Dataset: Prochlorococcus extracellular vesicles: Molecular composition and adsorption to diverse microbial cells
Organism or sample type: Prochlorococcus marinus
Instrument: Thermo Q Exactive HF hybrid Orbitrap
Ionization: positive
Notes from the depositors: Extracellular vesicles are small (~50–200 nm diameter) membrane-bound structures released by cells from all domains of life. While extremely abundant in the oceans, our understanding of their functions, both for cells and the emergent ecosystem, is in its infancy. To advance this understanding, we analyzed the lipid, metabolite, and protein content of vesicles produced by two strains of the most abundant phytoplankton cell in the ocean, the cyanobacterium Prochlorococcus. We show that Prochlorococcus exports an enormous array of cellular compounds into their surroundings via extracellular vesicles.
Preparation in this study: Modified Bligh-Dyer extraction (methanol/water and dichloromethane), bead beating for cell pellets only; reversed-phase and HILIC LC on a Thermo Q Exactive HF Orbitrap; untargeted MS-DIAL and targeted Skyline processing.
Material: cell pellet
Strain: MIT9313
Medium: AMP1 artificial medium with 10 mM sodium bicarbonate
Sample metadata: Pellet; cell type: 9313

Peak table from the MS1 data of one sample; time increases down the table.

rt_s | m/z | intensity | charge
1378 | 129.030 | 2.7e5 | -
1378 | 871.706 | 1.9e5 | -
1379 | 128.878 | 2.2e5 | -
1379 | 743.258 | 2.2e5 | -
1379 | 337.945 | 2.1e5 | -
1379 | 644.339 | 9.4e4 | -
1380 | 316.921 | 5.9e5 | -
1380 | 382.890 | 5.7e5 | -
1380 | 834.724 | 3.0e5 | -
1381 | 568.842 | 2.8e5 | -
1381 | 210.976 | 1.1e5 | -
1382 | 845.715 | 3.4e5 | -
1382 | 719.744 | 3.3e5 | -
1382 | 724.816 | 3.2e5 | -
1382 | 839.799 | 3.0e5 | -
1383 | 861.780 | 5.6e5 | -
1383 | 819.789 | 5.0e5 | -
1383 | 872.772 | 3.9e5 | -
1383 | 360.877 | 3.9e5 | -
1383 | 830.779 | 3.7e5 | -
1383 | 841.771 | 2.7e5 | -
1383 | 883.762 | 2.4e5 | -
1383 | 693.816 | 2.3e5 | -
1383 | 109.076 | 1.5e5 | -
1384 | 808.798 | 5.2e5 | -
1384 | 777.798 | 4.8e5 | -
1384 | 892.781 | 4.4e5 | -
1384 | 735.807 | 3.0e5 | -
1384 | 864.690 | 2.7e5 | -
1384 | 823.734 | 2.6e5 | -
1384 | 838.719 | 2.4e5 | -
1384 | 779.770 | 2.1e5 | -
1384 | 768.778 | 2.1e5 | -
1385 | 798.749 | 6.4e5 | -
1385 | 187.945 | 5.1e5 | -
1385 | 766.808 | 4.4e5 | -
1385 | 129.332 | 3.5e5 | -
1385 | 788.789 | 3.4e5 | -
1385 | 797.807 | 2.7e5 | -
1385 | 761.732 | 2.6e5 | -
1385 | 874.746 | 2.5e5 | -
1385 | 796.687 | 5.9e5 | -
1385 | 878.787 | 5.0e5 | -
1385 | 227.937 | 4.6e5 | -
1385 | 359.881 | 4.0e5 | -
1385 | 530.811 | 3.7e5 | -
1385 | 869.767 | 3.3e5 | -
1385 | 542.807 | 3.1e5 | -
1385 | 712.823 | 2.8e5 | -
1385 | 858.776 | 2.7e5 | -
1385 | 481.860 | 2.6e5 | -
1385 | 454.840 | 2.3e5 | -
1385 | 182.140 | 2.0e5 | -
1385 | 876.720 | 1.7e5 | -
1386 | 226.910 | 4.8e5 | -
1386 | 227.970 | 4.0e5 | -
1386 | 374.867 | 3.9e5 | -
1386 | 504.812 | 3.3e5 | -
1386 | 836.704 | 3.0e5 | -
1386 | 270.900 | 3.0e5 | -
1386 | 122.547 | 2.9e5 | -
1386 | 482.816 | 2.7e5 | -
1386 | 332.875 | 1.9e5 | -
1387 | 708.758 | 6.3e5 | -
1387 | 730.745 | 5.8e5 | -
1387 | 854.740 | 4.5e5 | -
1387 | 774.700 | 4.0e5 | -
1387 | 814.722 | 3.2e5 | -
1387 | 730.711 | 3.0e5 | -
1387 | 560.802 | 2.3e5 | -
1388 | 586.782 | 5.9e5 | -
1388 | 188.941 | 5.1e5 | -
1388 | 692.747 | 4.8e5 | -
1388 | 388.867 | 3.4e5 | -
1388 | 858.684 | 3.0e5 | -
1388 | 464.820 | 2.9e5 | -
1388 | 711.825 | 2.8e5 | -
1388 | 442.839 | 2.7e5 | -
1388 | 586.757 | 2.6e5 | -
1388 | 626.775 | 2.4e5 | -
1388 | 230.908 | 2.2e5 | -
1389 | 119.082 | 6.2e5 | -
1389 | 562.776 | 5.9e5 | -
1389 | 810.778 | 5.7e5 | -
1389 | 520.811 | 5.5e5 | -
1389 | 252.908 | 5.3e5 | -
1389 | 706.697 | 4.8e5 | -
1389 | 752.723 | 4.3e5 | -
1389 | 640.725 | 3.8e5 | -
1389 | 582.812 | 3.5e5 | -
1389 | 662.734 | 3.5e5 | -
1389 | 424.843 | 3.3e5 | -
1389 | 812.661 | 3.3e5 | -
1389 | 666.795 | 3.2e5 | -
1389 | 520.785 | 2.9e5 | -
1389 | 708.720 | 2.9e5 | -
1389 | 750.776 | 2.3e5 | -
1389 | 790.672 | 2.0e5 | -
1389 | 264.905 | 1.9e5 | -
1389 | 830.695 | 1.8e5 | -
1389 | 688.776 | 1.7e5 | -
1390 | 684.711 | 4.1e5 | -
1390 | 602.756 | 3.8e5 | -
1390 | 203.956 | 3.8e5 | -
1390 | 546.787 | 3.4e5 | -
1390 | 214.939 | 3.3e5 | -
1390 | 267.869 | 3.3e5 | -
1390 | 498.830 | 3.1e5 | -
1390 | 724.732 | 3.0e5 | -
1390 | 578.749 | 3.0e5 | -
1390 | 644.813 | 2.8e5 | -
1390 | 151.098 | 2.6e5 | -
1390 | 746.718 | 2.5e5 | -
1390 | 416.844 | 2.4e5 | -
1390 | 678.704 | 2.1e5 | -
1390 | 282.903 | 2.0e5 | -
1390 | 134.071 | 1.9e5 | -
1390 | 728.795 | 1.9e5 | -
1390 | 808.711 | 1.7e5 | -
1390 | 286.874 | 1.7e5 | -
1390 | 224.031 | 1.6e5 | -
1390 | 828.634 | 1.3e5 | -
1391 | 702.752 | 6.0e5 | -
1391 | 742.770 | 5.9e5 | -
1391 | 510.742 | 5.6e5 | -
1391 | 472.788 | 5.4e5 | -
1391 | 111.092 | 5.3e5 | -
1391 | 618.768 | 4.9e5 | -
1391 | 786.733 | 4.2e5 | -
1391 | 696.743 | 4.0e5 | -
1391 | 556.769 | 4.0e5 | -
1391 | 334.853 | 3.9e5 | -
1391 | 536.785 | 3.7e5 | -
1391 | 640.751 | 3.7e5 | -
1391 | 430.795 | 3.6e5 | -
1391 | 718.724 | 2.9e5 | -
1391 | 218.896 | 2.7e5 | -
1391 | 682.768 | 2.1e5 | -
1391 | 864.708 | 2.1e5 | -
1391 | 722.670 | 2.1e5 | -
1391 | 109.076 | 1.9e5 | -
1391 | 458.813 | 1.8e5 | -
1391 | 268.881 | 1.8e5 | -
1391 | 476.848 | 1.8e5 | -
1391 | 99.067 | 1.7e5 | -
1391 | 404.841 | 1.7e5 | -
1391 | 514.804 | 1.6e5 | -
1392 | 534.786 | 6.2e5 | -
1392 | 122.946 | 4.9e5 | -
1392 | 330.864 | 4.9e5 | -
1392 | 390.802 | 4.4e5 | -
1392 | 250.051 | 3.6e5 | -
1392 | 550.735 | 3.3e5 | -
1392 | 616.706 | 3.1e5 | -
1392 | 598.785 | 3.0e5 | -
1392 | 468.790 | 3.0e5 | -
1392 | 618.731 | 2.8e5 | -
1392 | 362.824 | 2.7e5 | -
1392 | 496.767 | 2.6e5 | -
1392 | 270.906 | 2.5e5 | -
1392 | 634.742 | 2.4e5 | -
1392 | 700.683 | 2.1e5 | -
1392 | 802.707 | 2.1e5 | -
1392 | 660.786 | 1.6e5 | -
1392 | 766.751 | 1.6e5 | -
1393 | 324.830 | 6.0e5 | -
1393 | 490.823 | 6.0e5 | -
1393 | 404.778 | 5.7e5 | -
1393 | 590.779 | 5.6e5 | -
1393 | 444.770 | 5.0e5 | -
1393 | 512.767 | 4.5e5 | -
1393 | 364.849 | 4.4e5 | -
1393 | 612.761 | 4.3e5 | -
1393 | 562.763 | 3.9e5 | -
1393 | 456.798 | 3.5e5 | -
1393 | 446.795 | 3.3e5 | -
1393 | 368.819 | 3.0e5 | -
1393 | 674.761 | 2.9e5 | -
1393 | 392.826 | 2.7e5 | -
1393 | 444.796 | 2.7e5 | -
1393 | 758.745 | 2.5e5 | -
1393 | 488.761 | 2.0e5 | -
1393 | 550.760 | 1.8e5 | -
1393 | 552.759 | 1.8e5 | -
1393 | 514.765 | 1.6e5 | -
1393 | 642.749 | 1.6e5 | -
1393 | 119.982 | 1.5e5 | -
1393 | 350.827 | 1.5e5 | -
1393 | 340.804 | 1.5e5 | -
1393 | 614.759 | 1.4e5 | -
1394 | 338.806 | 5.2e5 | -
1394 | 203.919 | 4.0e5 | -
1394 | 284.866 | 3.5e5 | -
1394 | 406.840 | 3.4e5 | -
1394 | 382.796 | 3.1e5 | -
1394 | 218.866 | 3.0e5 | -
1394 | 268.890 | 2.4e5 | -
1394 | 528.778 | 2.4e5 | -
1394 | 528.741 | 2.3e5 | -
1394 | 300.841 | 2.2e5 | -
